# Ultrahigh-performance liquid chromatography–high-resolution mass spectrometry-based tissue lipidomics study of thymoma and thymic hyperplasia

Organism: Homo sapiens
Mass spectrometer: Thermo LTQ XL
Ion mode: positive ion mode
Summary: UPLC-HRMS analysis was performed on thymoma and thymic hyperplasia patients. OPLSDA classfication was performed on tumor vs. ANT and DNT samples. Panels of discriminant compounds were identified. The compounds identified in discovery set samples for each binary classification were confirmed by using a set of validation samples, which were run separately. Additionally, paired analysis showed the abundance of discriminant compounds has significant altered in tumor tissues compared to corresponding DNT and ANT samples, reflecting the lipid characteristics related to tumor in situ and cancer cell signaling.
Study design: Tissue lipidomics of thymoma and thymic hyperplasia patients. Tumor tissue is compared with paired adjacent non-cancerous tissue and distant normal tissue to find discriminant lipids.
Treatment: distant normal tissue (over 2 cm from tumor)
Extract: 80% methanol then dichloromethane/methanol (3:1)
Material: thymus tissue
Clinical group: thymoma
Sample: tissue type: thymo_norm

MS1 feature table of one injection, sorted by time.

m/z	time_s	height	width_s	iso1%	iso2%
231.971	180	5.1e3	27	-	-
340.357	181	3.0e4	7	12	-
113.071	181	5.9e3	23	-	-
434.374	183	5.5e3	7	28	-
384.337	184	1.2e4	26	-	-
193.974	184	5.8e3	20	-	-
109.076	186	1.8e4	167	-	-
429.417	186	7.8e3	25	-	-
168.123	188	6.6e3	29	-	-
798.572	190	6.2e3	7	-	-
198.095	191	6.8e3	16	-	-
250.956	192	3.0e4	173	-	-
338.335	192	5.9e3	13	-	-
570.442	193	7.4e3	14	47	-
139.123	193	5.0e3	11	-	-
615.160	194	5.6e3	13	-	-
146.081	194	4.1e3	6	-	-
125.107	195	3.2e4	211	-	-
151.061	195	1.4e4	17	-	-
184.073	195	6.5e3	52	-	-
384.337	197	9.8e3	27	-	-
125.071	197	8.0e3	71	-	-
129.102	197	4.2e3	11	-	-
113.107	198	1.4e4	202	-	-
199.971	198	5.5e3	14	-	-
195.123	200	7.4e3	164	-	-
552.195	200	5.9e3	11	-	-
673.527	200	4.1e3	10	-	-
225.149	202	1.4e4	202	-	-
384.372	202	4.0e3	23	-	-
198.097	204	7.4e3	6	-	-
429.392	204	5.7e3	15	-	-
267.983	206	7.9e3	88	-	-
556.528	206	7.0e3	10	30	-
199.973	206	5.1e3	12	-	-
160.181	210	8.5e3	10	-	-
198.094	210	8.1e3	5	-	-
199.975	210	6.0e3	6	-	-
385.341	210	4.6e3	32	-	-
429.393	211	6.3e3	25	-	-
111.055	212	5.6e3	10	-	-
136.062	213	4.6e3	22	-	-
120.044	214	1.6e4	223	-	-
110.060	216	1.7e4	156	-	-
199.969	216	5.6e3	14	-	-
698.499	218	3.8e4	8	38	8
368.388	218	4.7e3	26	-	-
116.081	219	1.0e4	133	-	-
198.097	221	8.0e3	22	-	-
268.076	224	5.1e3	21	-	-
429.396	225	8.4e3	9	26	-
429.417	225	7.6e3	24	-	-
187.126	229	1.4e4	175	-	-
199.969	229	6.2e3	6	-	-
448.391	230	4.3e4	7	27	-
338.330	230	7.0e3	15	-	-
774.563	230	6.6e3	39	51	-
469.364	231	5.7e3	10	-	-
556.528	232	1.1e4	9	53	-
384.324	233	6.6e3	16	-	-
492.440	233	5.5e3	10	25	-
447.382	234	4.1e3	20	-	-
816.573	235	7.2e3	11	54	-
199.974	235	5.1e3	11	-	-
476.409	236	3.5e4	8	20	-
384.336	236	1.4e4	39	-	-
451.377	236	7.7e3	8	-	-
446.370	236	7.1e3	16	-	-
384.364	236	5.6e3	21	-	-
180.081	236	4.4e3	43	-	-
445.367	241	3.1e4	15	-	-
384.336	242	1.6e4	19	-	-
453.387	242	4.3e3	81	-	-
548.407	242	4.0e3	27	-	-
802.595	244	8.6e3	12	53	-
199.968	245	6.4e3	12	-	-
366.373	245	5.3e3	6	-	-
126.055	247	1.1e4	214	-	-
102.129	247	7.2e3	11	-	-
199.965	247	6.4e3	5	-	-
800.579	248	2.1e4	11	52	-
198.088	248	8.5e3	11	-	-
382.404	250	2.0e4	8	21	-
384.322	251	5.0e3	12	-	-
158.081	251	4.2e3	65	-	-
358.368	252	3.6e4	171	-	-
338.332	254	5.7e3	6	-	-
538.518	256	1.3e4	7	31	-
134.987	256	5.5e3	12	-	-
457.436	258	2.0e4	91	-	-
463.149	259	8.7e3	6	-	-
804.552	259	6.9e3	8	51	-
385.360	259	5.7e3	23	-	-
338.334	260	5.9e3	27	-	-
161.071	260	5.8e3	45	-	-
205.086	260	5.8e3	59	-	-
802.594	261	8.8e3	9	-	-
384.365	261	8.2e3	15	-	-
429.426	261	4.3e3	21	-	-
144.065	262	4.0e3	29	-	-
698.498	263	1.1e4	14	35	-
199.970	263	6.5e3	20	-	-
384.337	264	1.6e4	28	-	-
670.467	264	1.6e4	8	44	-
198.092	264	8.9e3	5	-	-
429.392	264	8.3e3	34	-	-
238.095	264	6.9e3	29	-	-
429.374	265	4.9e4	20	-	-
413.265	265	7.3e3	49	-	-
265.144	266	4.0e3	140	-	-
722.679	267	4.3e3	8	74	-
436.341	268	2.6e4	175	-	-
800.579	269	2.0e4	16	-	-
452.384	269	1.5e4	123	-	-
236.113	271	4.6e3	17	-	-
429.489	271	4.2e3	9	-	-
402.349	272	4.7e3	5	-	-
442.399	272	4.5e3	40	-	-
780.553	273	3.1e4	9	-	-
455.419	273	4.4e3	25	-	-
384.383	273	4.4e3	34	-	-
384.368	274	6.2e3	39	-	-
141.113	275	6.0e3	16	-	-
876.557	275	5.6e3	10	52	-
854.567	275	4.7e3	13	64	-
431.411	276	1.9e4	86	-	-
458.438	277	5.2e3	58	-	-
198.092	278	9.0e3	19	-	-
429.393	281	7.4e3	15	39	-
385.340	281	5.5e3	23	-	-
338.332	281	5.3e3	15	-	-
168.123	282	6.0e3	21	-	-
452.518	283	8.0e3	7	-	-
686.180	284	1.0e4	19	47	32
678.505	284	4.5e3	6	-	-
445.367	285	5.4e4	11	18	-
198.092	285	9.0e3	4	-	-
396.420	287	2.3e4	8	24	-
429.381	287	4.9e3	7	-	-
830.569	288	3.8e4	14	49	-
584.560	289	4.9e3	7	-	-
755.539	289	4.7e3	13	-	-
429.394	290	7.2e3	22	-	-
102.132	290	4.2e3	4	-	-
754.537	292	1.2e4	8	28	-
199.967	292	5.8e3	28	-	-
383.400	292	4.3e3	34	-	-
828.677	297	4.0e3	9	-	-
175.163	299	4.6e3	70	-	-
726.529	300	1.5e4	6	37	-
172.133	300	7.5e3	14	-	-
199.974	300	5.5e3	8	-	-
698.499	301	3.6e4	7	37	9
485.466	301	8.4e3	71	-	-
171.992	301	6.4e3	24	-	-
338.333	301	5.9e3	23	-	-
1153.719	302	2.3e4	4	80	41
790.557	302	1.0e4	6	62	-
808.511	303	1.0e4	7	-	-
102.130	303	7.1e3	7	-	-
384.378	303	6.2e3	6	-	-
832.575	303	5.7e3	8	-	-
744.561	303	4.0e3	5	-	-
384.336	304	2.2e4	22	23	-
114.066	304	1.8e4	108	-	-
774.564	304	5.0e3	8	49	-
412.378	305	2.3e4	19	26	-
384.322	305	7.1e3	24	-	-
268.076	305	6.7e3	53	-	-
100.075	305	6.1e3	34	-	-
755.540	305	4.3e3	11	-	-
802.595	306	8.6e3	15	65	-
788.541	306	6.9e3	9	-	-
384.382	306	5.9e3	20	-	-
213.005	306	5.6e3	19	-	-
516.425	306	5.3e3	24	-	-
429.366	306	5.2e3	17	-	-
764.558	306	5.2e3	7	-	-
799.875	306	5.0e3	9	-	-
428.385	306	4.9e3	9	-	-
283.019	306	4.0e3	27	-	-
355.368	307	2.7e4	9	25	-
336.326	307	1.6e4	11	19	64
370.257	307	1.3e4	7	58	-
199.969	307	8.8e3	39	-	-
383.334	307	7.5e3	5	-	-
437.344	307	7.5e3	65	-	-
488.393	307	7.2e3	20	-	-
788.521	307	6.4e3	13	52	-
409.017	307	6.1e3	8	-	-
366.373	307	4.7e3	9	-	-
105.042	308	1.6e4	8	-	-
356.316	308	9.9e3	37	-	-
259.966	308	9.5e3	8	-	-
789.667	308	7.7e3	11	-	-
224.957	308	6.0e3	12	-	-
385.359	308	5.8e3	17	-	-
287.074	308	5.6e3	11	-	-
800.579	308	5.5e3	17	-	-
966.379	308	4.8e3	11	-	-
274.018	308	4.4e3	9	-	-
201.009	308	4.3e3	26	-	-
265.196	308	4.1e3	25	-	-
384.356	309	2.3e4	38	28	-
767.686	309	1.5e4	14	49	-
198.100	309	1.5e4	8	-	-
360.324	309	1.4e4	12	-	-
385.344	309	1.2e4	7	-	-
199.968	309	1.2e4	15	-	-
721.680	309	8.5e3	13	69	-
265.008	309	8.1e3	7	-	-
704.521	309	6.4e3	16	-	-
799.861	309	6.4e3	17	-	-
161.107	309	5.6e3	25	-	-
209.154	309	5.2e3	62	-	-
807.606	309	4.4e3	7	-	-
339.331	309	4.3e3	36	-	-
286.927	309	4.2e3	53	-	-
416.365	310	4.7e4	8	24	-
384.360	310	2.2e4	25	29	-
434.323	310	1.6e4	12	-	-
221.060	310	1.4e4	72	-	-
677.559	310	1.3e4	11	39	-
423.306	310	1.1e4	37	-	-
384.364	310	1.1e4	10	-	-
701.576	310	8.4e3	6	-	-
190.106	310	7.6e3	9	-	-
429.503	310	6.9e3	11	-	-
856.584	310	6.6e3	10	-	-
231.971	310	6.5e3	8	-	-
677.693	310	6.5e3	12	-	-
433.367	310	4.9e3	8	-	-
450.297	310	4.8e3	27	-	-
380.316	310	4.5e3	16	-	-
137.071	310	4.3e3	15	-	-
384.935	310	4.2e3	19	-	-
338.336	311	1.3e4	14	34	-
324.217	311	9.5e3	11	-	-
223.149	311	8.9e3	27	-	-
766.555	311	5.2e3	31	-	-
790.672	311	4.7e3	12	-	-
746.511	311	4.3e3	11	-	-
172.076	311	4.1e3	29	-	-
384.337	312	1.9e4	10	27	-
198.097	312	1.4e4	37	-	-
384.330	312	1.1e4	8	-	-
384.326	312	1.0e4	7	-	-
384.367	312	8.8e3	8	-	-
651.566	312	7.5e3	27	44	-
368.425	312	7.5e3	25	-	-
431.351	312	6.9e3	11	-	-
698.507	312	5.3e3	8	-	-
284.295	312	4.1e3	16	-	-
384.307	312	4.0e3	13	-	-
116.143	313	4.8e4	295	-	-
115.123	313	9.1e3	9	-	-
584.559	313	8.8e3	7	41	-
719.628	313	5.4e3	36	-	-
146.081	313	5.0e3	29	-	-
393.291	313	4.6e3	15	-	-
435.326	313	4.4e3	13	-	-
832.584	314	1.7e4	8	59	-
742.537	314	1.0e4	10	32	-
432.237	314	6.4e3	55	-	-
166.087	314	4.8e3	12	-	-
384.323	315	9.0e3	16	-	-
547.490	315	7.0e3	46	-	-
494.564	315	4.3e3	13	-	-
859.532	317	6.1e3	5	-	-
427.389	319	1.2e4	72	-	-
359.371	319	7.7e3	146	-	-
331.340	319	4.4e3	36	-	-
168.016	320	4.1e3	7	-	-
136.061	321	6.4e3	26	-	-
100.112	321	5.9e3	97	-	-
428.339	321	5.2e3	8	-	-
128.070	321	4.4e3	11	-	-
187.047	321	4.0e3	16	-	-
849.873	322	6.7e3	11	58	-
902.135	322	4.7e3	21	-	-
384.375	323	6.5e3	15	-	-
722.586	323	5.5e3	8	-	-
885.551	323	4.9e3	12	-	-
692.520	323	4.9e3	9	-	-
384.385	323	4.4e3	34	-	-
905.582	323	4.1e3	13	-	-
100.288	324	1.6e4	6	-	-
652.572	324	5.2e3	11	55	-
129.102	324	4.1e3	50	-	-
734.495	325	4.2e3	12	-	-
384.336	326	1.8e4	12	33	-
722.511	326	4.7e3	9	-	-
1153.719	326	4.4e3	24	79	-
198.101	327	1.2e4	23	-	-
721.584	327	9.5e3	12	-	-
457.399	327	5.2e3	76	-	-
804.550	327	5.2e3	17	47	-
689.581	329	5.1e3	11	-	-
799.869	329	4.7e3	7	-	-
784.510	330	1.0e4	11	36	-
716.577	330	5.6e3	11	-	-
764.521	331	1.8e4	9	43	-
782.541	331	1.0e4	13	46	-
696.474	331	8.9e3	10	56	-
764.556	331	8.1e3	12	44	-
751.565	331	7.9e3	51	-	-
724.506	331	7.4e3	7	42	-
199.965	332	7.2e3	11	-	-
835.532	332	5.3e3	11	-	-
782.531	332	4.9e3	12	-	-
429.467	332	4.9e3	11	-	-
715.574	333	1.2e4	10	-	-
386.377	333	7.7e3	22	38	-
718.537	333	7.2e3	17	47	-
966.296	333	4.1e3	9	-	-
410.435	334	2.3e4	7	24	-
750.561	334	1.8e4	48	-	-
546.487	334	1.7e4	47	-	-
768.552	334	1.4e4	10	41	-
294.982	334	5.8e3	9	-	-
272.222	334	4.9e3	40	-	-
138.091	334	4.7e3	50	-	-
256.176	334	4.4e3	71	-	-
110.060	335	1.4e4	36	-	-
810.526	336	5.3e3	10	67	-
738.504	337	7.5e3	10	-	-
213.005	337	4.5e3	31	-	-
751.575	337	4.1e3	4	-	-
384.336	338	1.4e4	26	-	-
883.529	338	4.0e3	9	60	-
719.568	340	2.3e4	10	39	-
273.254	340	9.2e3	83	-	-
199.968	341	7.1e3	30	-	-
861.549	341	4.8e3	12	-	-
429.387	341	4.6e3	33	-	-
660.639	341	4.4e3	70	-	-
443.420	342	6.1e3	42	-	-
458.439	342	5.7e3	41	-	-
429.460	342	5.0e3	7	-	-
455.420	342	5.0e3	52	-	-
460.268	342	4.8e3	18	-	-
198.104	343	1.0e4	10	-	-
586.437	344	6.8e3	8	38	-
384.371	344	5.4e3	31	-	-
822.598	345	8.3e3	9	57	-
631.494	345	5.8e3	9	41	-
175.163	345	4.5e3	19	-	-
338.336	345	4.1e3	9	-	-
388.393	346	6.2e3	24	-	-
385.360	347	4.5e3	18	-	-
452.361	347	4.2e3	6	-	-
445.367	348	2.9e4	9	32	-
786.525	348	9.1e3	38	-	-
198.101	349	9.1e3	6	-	-
790.573	349	8.3e3	19	59	-
741.561	349	8.0e3	12	29	-
538.166	349	5.7e3	6	-	-
740.521	350	1.7e4	13	-	-
480.549	350	4.7e3	11	-	-
714.504	351	7.8e3	11	44	-
492.549	351	4.1e3	18	-	-
134.987	351	4.0e3	56	-	-
141.113	352	4.4e3	12	-	-
1041.704	352	4.0e3	8	-	-
102.129	353	7.9e3	4	-	-
139.050	353	4.3e3	22	-	-
1024.677	354	2.7e4	8	43	-
199.964	355	5.8e3	5	-	-
809.570	355	4.0e3	8	-	-
764.557	356	1.4e4	10	58	-
858.600	356	5.7e3	10	-	-
554.477	356	4.6e3	9	-	-
1194.819	356	4.1e3	6	-	-
832.585	357	5.5e4	13	44	-
770.568	358	1.6e4	12	39	14
384.338	358	1.2e4	9	32	-
429.395	358	6.6e3	12	26	-
808.584	359	2.0e4	10	-	-
485.466	360	9.7e3	50	-	-
429.379	360	6.8e3	11	-	-
146.081	360	5.4e3	15	-	-
429.442	360	4.6e3	14	-	-
128.107	360	4.3e3	21	-	-
384.365	361	7.2e3	6	-	-
792.589	361	5.8e3	15	-	-
429.416	362	1.1e4	35	-	-
890.574	362	5.5e3	10	51	-
510.487	363	3.1e4	9	25	-
904.591	363	6.2e3	9	-	-
152.071	364	1.3e4	19	-	-
239.147	364	4.8e3	28	-	-
184.073	364	4.3e3	23	-	-
444.398	365	4.9e3	43	-	-
706.554	366	7.1e3	7	-	-
102.129	366	5.1e3	11	-	-
703.675	367	8.8e3	10	-	-
703.479	367	8.1e3	7	45	-
480.549	367	6.3e3	14	-	-
704.525	367	6.2e3	9	-	-
704.540	367	6.0e3	10	47	-
